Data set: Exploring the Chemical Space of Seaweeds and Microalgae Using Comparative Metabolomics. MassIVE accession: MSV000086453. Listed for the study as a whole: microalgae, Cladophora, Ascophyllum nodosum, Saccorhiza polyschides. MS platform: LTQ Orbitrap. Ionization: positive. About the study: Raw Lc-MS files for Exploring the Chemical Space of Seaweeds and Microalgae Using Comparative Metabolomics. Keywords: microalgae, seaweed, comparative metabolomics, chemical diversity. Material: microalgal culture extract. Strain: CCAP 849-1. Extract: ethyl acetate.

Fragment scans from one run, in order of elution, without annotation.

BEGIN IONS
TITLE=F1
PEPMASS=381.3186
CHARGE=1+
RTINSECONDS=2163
133.833 64
161.938 72
163.148 999
199.924 77
202.155 73
205.913 80
205.999 443
206.086 95
209.078 101
253.025 68
271.925 62
271.945 72
271.963 104
272.012 106
272.051 65
272.169 61
272.288 87
272.318 86
273.819 98
284.079 80
321.167 91
323.147 80
END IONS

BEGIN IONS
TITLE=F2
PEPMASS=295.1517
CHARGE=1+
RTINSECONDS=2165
71.962 27
124.137 28
130.084 28
179.997 38
181.082 28
193.075 26
195.099 463
199.927 44
202.155 40
205.911 48
205.997 230
206.082 33
211.226 27
217.193 28
235.130 49
237.109 999
238.113 87
253.034 30
265.759 30
265.782 41
273.819 260
284.079 46
END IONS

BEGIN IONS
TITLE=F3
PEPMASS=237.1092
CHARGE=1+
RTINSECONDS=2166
96.891 44
133.835 55
137.921 53
157.957 56
161.938 50
168.906 51
179.067 999
186.158 56
199.921 74
201.049 47
202.154 82
205.911 102
205.996 464
206.081 120
206.856 56
208.832 56
209.825 51
215.167 50
219.213 68
END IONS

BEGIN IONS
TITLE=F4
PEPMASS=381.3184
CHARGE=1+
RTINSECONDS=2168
163.148 999
164.030 47
199.916 71
202.105 44
202.154 97
206.000 349
209.079 117
219.177 70
253.021 52
271.871 57
271.980 52
272.112 46
272.227 73
272.257 55
272.300 60
273.819 90
284.080 85
287.198 51
297.320 45
321.167 117
323.145 75
334.835 45
END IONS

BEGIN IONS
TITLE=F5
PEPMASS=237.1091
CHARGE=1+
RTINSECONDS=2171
60.942 57
63.021 56
67.055 61
71.077 51
88.863 63
111.044 67
126.885 60
132.021 57
154.047 53
161.920 88
172.896 55
179.068 999
180.070 64
199.901 64
202.156 85
203.234 74
205.913 130
205.999 503
206.085 82
206.908 55
208.822 69
211.891 73
END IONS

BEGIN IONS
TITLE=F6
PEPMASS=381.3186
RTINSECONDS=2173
153.810 81
163.148 999
195.098 95
202.156 110
205.998 518
206.084 79
209.078 205
253.001 79
253.014 75
266.895 77
271.990 83
272.010 105
272.073 74
272.094 101
272.248 76
272.314 89
272.334 79
273.820 137
284.080 102
321.166 82
323.145 78
358.175 76
END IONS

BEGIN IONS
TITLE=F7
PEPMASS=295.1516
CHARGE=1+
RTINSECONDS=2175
103.990 29
123.041 39
161.919 29
161.929 32
195.099 425
196.102 37
199.911 28
202.156 50
205.916 39
206.001 220
206.087 49
227.924 29
235.130 92
237.109 999
238.113 82
253.012 37
260.939 30
264.105 45
265.805 38
273.819 267
277.214 54
284.079 44
END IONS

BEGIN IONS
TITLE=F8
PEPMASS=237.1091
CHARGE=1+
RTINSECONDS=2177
55.065 53
64.092 48
71.027 46
80.055 56
85.084 59
119.005 58
119.067 48
124.072 50
138.871 48
155.005 56
161.926 80
179.067 999
199.122 52
199.910 98
202.155 104
205.908 81
205.993 474
206.003 65
206.079 69
210.040 52
END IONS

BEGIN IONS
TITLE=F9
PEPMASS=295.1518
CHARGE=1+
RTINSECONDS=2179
110.040 29
141.894 30
158.173 31
195.099 438
199.915 43
202.154 58
205.910 48
205.996 246
206.082 35
211.970 33
224.001 31
228.226 32
235.130 61
237.109 999
238.114 53
243.304 30
243.870 32
253.006 42
253.021 31
264.105 45
273.819 305
284.080 40
END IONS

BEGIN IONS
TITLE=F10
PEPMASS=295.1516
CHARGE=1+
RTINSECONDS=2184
78.028 27
136.942 29
161.919 31
161.926 33
177.089 41
179.067 39
195.099 464
196.103 48
199.909 46
202.105 37
202.155 45
205.993 262
206.078 41
235.130 91
237.109 999
238.113 89
253.008 35
264.105 45
273.819 302
277.217 45
284.078 58
284.208 31
END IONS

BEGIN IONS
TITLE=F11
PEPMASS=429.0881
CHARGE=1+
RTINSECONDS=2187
133.825 56
202.155 90
205.911 60
205.997 410
253.014 61
267.843 60
270.306 57
271.928 60
271.963 57
271.993 74
272.042 82
272.061 79
272.141 97
272.248 90
272.294 75
272.329 59
273.053 66
273.819 83
284.079 75
359.028 999
360.030 171
418.252 89
END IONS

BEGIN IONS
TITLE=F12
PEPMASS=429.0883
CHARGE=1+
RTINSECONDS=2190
133.831 83
161.936 91
177.934 62
191.986 60
199.921 94
202.155 119
205.913 69
205.991 211
205.999 349
206.013 79
206.087 67
253.025 100
264.103 92
265.867 68
273.819 565
284.079 102
287.819 62
323.251 74
359.028 999
360.027 121
380.213 63
417.112 62
END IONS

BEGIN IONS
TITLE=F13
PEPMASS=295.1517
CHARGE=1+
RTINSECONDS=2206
92.024 25
144.075 27
177.089 33
180.989 24
185.098 26
195.099 442
198.179 26
202.159 53
204.124 26
205.999 251
206.085 39
216.035 25
223.229 29
235.131 100
236.099 28
237.109 999
238.113 73
253.026 32
265.843 31
273.819 298
280.727 30
284.078 35
END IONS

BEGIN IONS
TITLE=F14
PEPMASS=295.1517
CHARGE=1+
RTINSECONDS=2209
92.058 29
93.935 33
131.960 28
133.829 46
157.958 31
176.846 29
195.099 409
196.101 32
199.917 35
202.159 58
205.912 41
205.997 245
206.084 37
211.969 39
235.130 72
237.110 999
238.113 76
253.027 28
264.105 38
265.831 29
273.819 312
284.079 41
END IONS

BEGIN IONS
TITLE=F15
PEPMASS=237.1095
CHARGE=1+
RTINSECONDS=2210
59.041 52
86.878 53
111.856 60
112.146 50
179.068 999
202.158 113
203.099 62
205.914 71
206.000 518
206.086 71
210.861 63
225.772 55
228.832 64
230.116 55
END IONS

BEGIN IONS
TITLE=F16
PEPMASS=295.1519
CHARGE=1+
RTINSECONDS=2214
123.041 44
136.917 36
161.939 36
169.072 31
179.065 43
181.083 37
195.099 535
196.102 37
199.927 51
205.906 53
205.992 258
206.077 60
221.116 52
235.130 106
237.109 999
238.113 71
253.031 56
265.766 42
265.787 39
273.819 328
277.217 42
284.079 59
END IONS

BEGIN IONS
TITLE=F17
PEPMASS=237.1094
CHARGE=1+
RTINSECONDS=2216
56.924 47
65.909 45
79.026 44
81.104 55
91.019 45
105.879 52
130.890 52
133.831 67
133.884 48
142.038 50
152.956 49
161.934 72
162.139 45
179.068 999
191.105 53
195.051 55
196.986 46
199.919 70
202.158 79
205.910 89
205.996 448
206.082 61
END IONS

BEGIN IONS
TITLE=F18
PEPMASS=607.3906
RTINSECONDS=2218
202.154 24
205.911 33
205.996 133
271.148 20
271.785 21
272.283 29
273.051 25
273.821 25
495.265 159
551.328 999
END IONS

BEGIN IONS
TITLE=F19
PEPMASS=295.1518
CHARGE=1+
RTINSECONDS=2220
161.935 41
177.089 45
179.068 41
195.099 485
199.919 35
202.156 52
205.914 40
205.999 229
206.007 37
206.086 38
235.131 60
237.109 999
238.113 86
271.274 31
271.975 35
272.046 41
272.085 48
272.214 45
272.251 38
272.342 35
277.217 38
284.081 41
END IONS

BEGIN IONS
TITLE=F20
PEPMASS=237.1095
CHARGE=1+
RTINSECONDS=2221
56.008 48
74.052 52
76.917 47
105.982 50
108.981 51
118.013 47
126.921 53
129.117 61
136.990 54
165.162 53
172.092 53
179.068 999
199.918 87
200.962 52
202.156 109
205.912 61
205.998 474
206.084 85
214.958 54
END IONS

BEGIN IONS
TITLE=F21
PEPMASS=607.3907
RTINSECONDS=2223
199.921 23
202.156 32
205.916 21
206.002 148
210.232 21
253.025 21
264.106 30
273.819 178
284.080 27
373.094 21
374.717 21
449.820 31
495.265 180
551.328 999
END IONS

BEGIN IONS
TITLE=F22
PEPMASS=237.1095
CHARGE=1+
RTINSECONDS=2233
75.079 54
79.952 57
83.069 76
118.074 68
161.948 121
179.068 999
194.821 60
202.152 113
205.995 526
206.081 66
206.095 59
212.073 60
224.883 70
233.915 65
END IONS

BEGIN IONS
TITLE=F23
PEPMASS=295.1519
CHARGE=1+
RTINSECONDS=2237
128.006 34
131.835 27
133.841 38
151.986 29
161.948 39
195.099 455
199.936 39
202.152 82
205.912 38
205.951 37
205.998 241
206.084 69
235.130 102
237.109 999
238.113 75
253.043 64
263.267 30
264.105 52
271.851 29
273.819 306
277.216 48
284.079 68
END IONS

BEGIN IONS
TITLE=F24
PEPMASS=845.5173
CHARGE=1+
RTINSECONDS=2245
273.819 113
284.081 25
449.847 28
543.292 999
544.296 280
647.779 28
808.612 21
END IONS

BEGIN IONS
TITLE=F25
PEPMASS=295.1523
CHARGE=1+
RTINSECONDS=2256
177.089 36
195.099 506
202.153 55
205.993 232
206.078 36
213.137 30
221.115 32
235.130 62
237.110 999
238.112 74
253.033 36
265.759 31
271.933 41
271.974 42
272.017 32
272.107 37
272.199 62
272.240 48
272.288 37
273.819 56
284.079 40
289.896 32
END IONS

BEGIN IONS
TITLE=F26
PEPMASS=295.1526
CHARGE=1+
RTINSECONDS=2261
96.108 25
133.837 35
154.100 27
158.964 44
179.067 31
192.891 26
195.099 551
199.927 46
202.154 38
205.906 51
205.992 208
207.193 28
224.149 25
226.951 127
234.924 33
235.131 109
237.110 999
238.113 76
253.033 34
273.819 235
274.127 28
284.079 50
END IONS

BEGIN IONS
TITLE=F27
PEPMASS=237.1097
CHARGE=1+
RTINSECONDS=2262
71.061 46
91.017 47
127.159 43
179.068 999
196.020 46
202.154 109
205.996 410
206.082 84
207.210 58
221.260 52
END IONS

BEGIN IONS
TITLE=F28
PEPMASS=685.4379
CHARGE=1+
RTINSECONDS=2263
199.927 79
202.155 94
205.907 88
205.993 490
253.035 72
264.105 74
273.819 606
282.250 72
284.079 90
300.753 66
343.058 67
355.070 206
359.028 289
360.028 120
429.089 999
430.090 332
431.088 148
482.570 69
580.982 70
586.729 88
615.109 79
647.764 145
END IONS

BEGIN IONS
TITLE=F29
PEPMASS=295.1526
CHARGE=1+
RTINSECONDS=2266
84.970 25
120.077 25
158.964 159
177.088 61
195.099 447
199.926 33
202.151 49
205.992 239
206.078 31
207.097 31
208.264 26
212.948 30
226.951 477
235.129 89
237.109 999
238.112 96
238.140 25
264.104 54
273.818 285
284.079 55
END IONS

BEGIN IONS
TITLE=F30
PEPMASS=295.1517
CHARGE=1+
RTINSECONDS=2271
152.977 29
158.963 55
177.088 35
195.098 465
199.929 31
202.151 43
205.908 46
205.994 225
206.080 45
221.114 58
226.951 172
235.129 96
237.109 999
237.144 47
238.112 62
253.034 43
264.104 39
265.718 33
273.818 267
277.215 58
277.248 28
284.079 63
END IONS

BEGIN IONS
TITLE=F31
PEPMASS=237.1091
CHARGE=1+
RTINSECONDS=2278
68.973 36
70.086 39
74.094 37
82.100 36
82.945 102
83.049 52
92.092 35
92.991 36
130.081 37
130.935 34
155.076 38
161.941 52
179.067 999
190.175 46
202.151 74
205.909 47
205.994 332
206.003 45
206.079 40
206.172 39
207.182 41
219.224 39
END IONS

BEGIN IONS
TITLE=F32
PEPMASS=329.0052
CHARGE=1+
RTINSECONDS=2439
98.984 119
174.992 312
176.989 160
194.975 79
195.088 90
195.123 27
205.988 85
206.074 22
251.000 520
252.003 80
252.997 999
273.819 100
END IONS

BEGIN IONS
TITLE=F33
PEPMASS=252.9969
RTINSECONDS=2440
56.040 46
98.984 999
133.831 63
143.180 44
153.069 51
161.935 61
169.202 46
174.992 626
176.989 611
194.975 300
195.088 288
195.123 172
195.138 100
198.886 41
199.920 58
199.927 43
202.145 106
202.196 49
205.904 92
205.990 348
206.077 77
232.160 42
END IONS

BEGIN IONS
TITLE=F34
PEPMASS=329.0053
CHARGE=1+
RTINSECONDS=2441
98.984 112
174.992 304
176.989 167
194.975 62
195.088 82
195.122 34
205.993 92
251.000 596
252.003 78
252.997 999
273.819 95
284.079 25
END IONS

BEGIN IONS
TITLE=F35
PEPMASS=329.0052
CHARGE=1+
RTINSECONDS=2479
98.984 117
174.992 321
176.989 161
194.975 60
195.088 79
195.123 39
205.993 86
251.000 512
252.003 78
252.997 999
253.041 29
272.257 20
END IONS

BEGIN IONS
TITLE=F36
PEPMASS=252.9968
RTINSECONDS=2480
72.101 45
80.949 59
93.112 48
94.108 48
98.984 999
127.975 43
145.058 50
161.948 51
167.872 44
174.992 691
176.989 726
194.975 219
195.000 61
195.088 337
195.124 124
199.924 61
202.144 84
205.997 390
206.084 72
207.213 49
233.127 44
247.950 44
END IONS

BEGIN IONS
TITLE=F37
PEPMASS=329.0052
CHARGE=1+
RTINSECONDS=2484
98.984 134
174.992 329
176.989 139
194.975 40
195.088 91
195.122 45
205.989 82
251.000 539
252.003 74
252.997 999
273.819 99
END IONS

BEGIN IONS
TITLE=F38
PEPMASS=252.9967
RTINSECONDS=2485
98.984 999
133.835 39
133.842 52
161.949 60
174.992 652
175.838 56
175.995 66
176.989 709
185.168 38
194.975 186
195.088 305
195.123 148
195.138 61
199.937 83
201.779 40
202.142 63
205.901 56
205.987 346
206.072 54
209.953 42
237.798 40
249.960 47
END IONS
